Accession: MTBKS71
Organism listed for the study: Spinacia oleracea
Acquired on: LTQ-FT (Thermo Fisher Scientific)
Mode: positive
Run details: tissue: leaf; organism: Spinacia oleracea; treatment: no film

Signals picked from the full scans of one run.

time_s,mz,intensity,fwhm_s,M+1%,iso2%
3174,311.995,9.3e3,17,-,-
3176,691.035,1.0e4,14,-,-
3176,614.251,1.0e4,15,-,-
3176,789.750,9.2e3,21,-,-
3180,793.568,8.9e3,19,-,-
3180,1369.390,8.7e3,142,-,-
3182,1038.490,1.2e4,43,72,94
3184,607.293,7.5e3,21,61,-
3186,691.060,9.8e3,22,-,-
3186,614.277,9.0e3,13,-,-
3188,236.184,2.3e4,7,9,-
3190,881.762,7.3e3,61,-,-
3190,750.524,7.3e3,47,49,-
3192,614.257,1.1e4,34,-,-
3192,394.884,8.1e3,15,-,-
3192,502.577,7.2e3,13,-,-
3193,764.540,8.1e3,41,-,-
3195,691.069,1.3e4,14,-,-
3195,552.858,1.2e4,16,-,-
3195,789.788,1.0e4,9,-,-
3195,394.902,8.6e3,11,-,-
3195,1382.101,8.6e3,18,-,-
3195,502.599,8.5e3,13,-,-
3195,460.715,8.2e3,11,-,-
3195,425.276,7.9e3,11,-,-
3199,540.948,1.3e4,9,-,-
3201,1225.699,1.1e4,13,66,29
3202,308.001,2.3e4,9,-,-
3202,587.469,9.6e3,18,56,-
3204,789.770,1.0e4,14,-,-
3204,921.394,7.4e3,20,-,-
3206,766.549,2.8e4,20,41,11
3206,771.504,7.5e3,18,36,-
3208,789.744,1.1e4,28,-,-
3208,502.567,9.8e3,22,-,-
3208,394.876,8.8e3,22,-,-
3208,425.251,8.3e3,13,-,-
3208,460.691,7.9e3,20,-,-
3210,921.362,8.4e3,13,-,-
3212,309.998,2.4e4,41,-,-
